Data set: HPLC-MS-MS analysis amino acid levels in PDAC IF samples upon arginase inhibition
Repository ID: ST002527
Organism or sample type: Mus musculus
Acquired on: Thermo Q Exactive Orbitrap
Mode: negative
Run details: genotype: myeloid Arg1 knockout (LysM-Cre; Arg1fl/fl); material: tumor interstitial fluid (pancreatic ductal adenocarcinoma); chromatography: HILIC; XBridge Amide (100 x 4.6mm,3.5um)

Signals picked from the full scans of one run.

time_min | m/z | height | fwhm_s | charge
3.30 | 60.0184 | 2.1e4 | 41 | -
3.30 | 186.0773 | 2.1e4 | 48 | -
3.32 | 421.2270 | 6.0e5 | 11 | 1
3.32 | 119.0171 | 5.6e5 | 140 | -
3.32 | 321.2109 | 2.1e5 | 12 | 1
3.32 | 381.2473 | 1.3e5 | 12 | 1
3.32 | 473.4003 | 1.1e5 | 13 | 1
3.32 | 107.9562 | 7.6e4 | 12 | -
3.32 | 409.2788 | 4.5e4 | 11 | -
3.32 | 156.9856 | 3.5e4 | 20 | -
3.32 | 361.1664 | 3.0e4 | 9 | -
3.32 | 163.0614 | 2.9e4 | 69 | -
3.32 | 159.0664 | 2.7e4 | 198 | -
3.32 | 163.0247 | 2.2e4 | 11 | -
3.32 | 389.2162 | 2.1e4 | 6 | -
3.35 | 395.2449 | 7.0e5 | 16 | 1
3.35 | 240.0587 | 6.3e5 | 13 | 1
3.35 | 265.0750 | 5.9e5 | 34 | -
3.35 | 314.0783 | 5.7e5 | 20 | -
3.35 | 241.0566 | 4.9e5 | 15 | -
3.35 | 337.2058 | 4.1e5 | 11 | 1
3.35 | 166.0406 | 3.9e5 | 15 | -
3.35 | 225.0621 | 2.8e5 | 16 | -
3.35 | 91.0222 | 2.6e5 | 17 | -
3.35 | 149.0096 | 2.6e5 | 15 | -
3.35 | 489.3953 | 1.5e5 | 9 | 1
3.35 | 367.2316 | 1.4e5 | 11 | 1
3.35 | 255.8223 | 1.4e5 | 13 | -
3.35 | 307.1952 | 1.4e5 | 22 | -
3.35 | 257.8192 | 1.1e5 | 13 | -
3.35 | 264.8909 | 8.1e4 | 11 | -
3.35 | 156.0015 | 7.2e4 | 212 | -
3.35 | 261.1861 | 7.1e4 | 13 | -
3.35 | 351.2215 | 5.7e4 | 9 | -
3.35 | 138.9876 | 4.1e4 | 33 | -
3.35 | 379.2317 | 2.8e4 | 8 | -
3.35 | 119.0308 | 2.8e4 | 22 | -
3.35 | 407.2632 | 2.5e4 | 9 | -
3.35 | 150.0093 | 2.5e4 | 8 | -
3.35 | 299.0808 | 2.4e4 | 8 | -
